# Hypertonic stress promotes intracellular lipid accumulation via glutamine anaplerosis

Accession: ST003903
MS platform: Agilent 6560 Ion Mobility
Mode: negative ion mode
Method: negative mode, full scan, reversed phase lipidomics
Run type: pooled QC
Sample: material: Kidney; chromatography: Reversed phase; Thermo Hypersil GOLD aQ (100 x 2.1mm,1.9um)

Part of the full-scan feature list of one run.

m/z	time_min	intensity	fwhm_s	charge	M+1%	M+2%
381.3373	0.60	1.0e4	16	1	35	-
401.0086	0.70	8.1e3	37	-	-	-
286.9988	1.02	7.8e3	14	-	-	-
181.9914	1.10	2.2e4	8	-	-	-
200.0564	1.10	1.8e4	6	-	-	-
334.0766	1.10	1.4e4	6	-	-	-
319.0659	1.10	1.3e4	5	-	-	-
350.0712	1.10	1.0e4	5	-	-	-
311.0487	1.10	1.0e4	5	-	-	-
335.0630	1.10	9.3e3	6	-	-	-
110.0246	1.12	1.8e4	6	-	-	-
133.0150	1.12	1.0e4	7	-	-	-
248.0545	1.12	9.5e3	5	-	-	-
198.0755	1.12	8.6e3	6	-	-	-
111.0206	1.12	8.4e3	6	-	-	-
125.0351	1.13	1.8e4	8	-	-	-
130.0871	1.13	1.7e4	6	-	-	-
232.0589	1.13	1.2e4	6	-	-	-
151.0503	1.13	1.2e4	7	-	-	-
491.1597	1.13	1.0e4	6	-	-	-
271.0706	1.13	9.3e3	6	-	-	-
341.1157	1.13	8.8e3	6	-	-	-
118.0510	1.13	8.6e3	5	-	-	-
383.1656	1.13	7.7e3	11	-	-	-
147.0450	1.15	1.9e4	8	-	-	-
172.1213	1.15	1.5e4	7	-	-	-
164.0387	1.15	1.3e4	6	-	-	-
214.0489	1.15	1.1e4	8	-	-	-
357.1094	1.17	1.2e4	5	-	-	-
189.0576	1.18	1.3e4	7	-	-	-
339.1005	1.18	1.2e4	7	-	-	-
186.1135	1.18	1.0e4	8	-	-	-
203.0344	1.18	9.8e3	5	-	-	-
165.0209	1.18	9.7e3	13	-	-	-
200.1291	1.18	8.2e3	7	-	-	-
227.0920	1.20	1.2e4	8	-	-	-
159.0661	1.20	8.6e3	13	-	-	-
307.1756	1.20	8.0e3	6	-	-	-
214.1450	1.22	2.5e4	6	-	-	-
187.0420	1.22	2.2e4	7	-	-	-
173.0824	1.22	1.2e4	9	-	-	-
125.0969	1.22	7.9e3	8	-	-	-
211.0975	1.23	1.8e4	9	-	-	-
171.1026	1.23	9.1e3	12	-	-	-
297.1705	1.25	2.6e4	7	1	20	-
167.1075	1.25	1.5e4	9	-	-	-
225.0053	1.25	9.6e3	10	-	-	-
313.1656	1.27	1.4e4	9	-	-	-
201.1133	1.27	1.1e4	11	-	-	-
341.1615	1.28	1.4e4	9	1	20	-
369.2277	1.30	1.6e4	11	1	27	-
215.1287	1.30	1.1e4	9	-	-	-
195.1387	1.32	1.9e4	8	-	-	-
239.1285	1.32	1.5e4	8	-	-	-
177.0553	1.32	9.1e3	13	-	-	-
279.1601	1.35	8.3e3	13	-	-	-
373.1874	1.37	1.0e4	11	-	-	-
433.0143	1.37	9.0e3	24	1	26	-
319.0023	1.37	8.7e3	31	-	-	-
497.1672	1.37	8.4e3	8	-	-	-
420.2501	1.38	1.1e4	8	-	-	-
323.0102	1.38	1.1e4	33	-	-	-
229.1447	1.38	8.3e3	29	-	-	-
287.0008	1.38	8.1e3	12	-	-	-
315.1961	1.40	1.9e4	9	1	26	-
271.2060	1.40	9.4e3	4	-	-	-
357.0048	1.40	8.4e3	22	-	-	-
162.9827	1.40	7.8e3	41	-	-	-
273.0111	1.40	7.7e3	22	-	-	-
209.1546	1.42	1.4e4	9	-	-	-
291.0065	1.42	1.3e4	32	-	-	-
295.1546	1.42	1.1e4	8	-	-	-
373.0109	1.42	1.0e4	24	-	-	-
301.0072	1.42	8.9e3	31	-	-	-
243.1616	1.42	8.9e3	9	-	-	-
270.2074	1.42	8.1e3	8	-	-	-
269.0020	1.42	7.9e3	31	-	-	-
309.0002	1.43	1.1e4	31	-	-	-
297.0460	1.43	1.1e4	8	-	-	-
280.9995	1.43	8.1e3	25	-	-	-
283.1108	1.45	2.2e4	6	1	19	-
373.0439	1.45	1.6e4	8	1	28	-
315.1381	1.45	1.5e4	8	-	-	-
351.2173	1.45	8.8e3	16	-	-	-
307.0034	1.45	8.1e3	32	-	-	-
355.0140	1.47	9.0e3	28	-	-	-
236.9977	1.47	7.8e3	33	-	-	-
223.0270	1.48	1.5e4	9	-	-	-
207.1389	1.50	1.7e4	8	-	-	-
311.1590	1.50	9.6e3	4	-	-	-
276.9942	1.50	8.1e3	24	-	-	-
274.9975	1.53	7.9e3	29	-	-	-
195.1388	1.55	2.4e4	10	1	15	-
239.1285	1.55	1.2e4	11	-	-	-
273.0143	1.58	8.2e3	11	-	-	-
241.0068	1.65	8.4e3	9	-	-	-
144.9917	1.71	1.3e4	42	-	-	-
279.1964	1.81	9.4e3	15	1	20	-
130.9658	1.93	1.2e4	37	-	-	-
174.9556	1.98	1.4e4	37	1	7	-
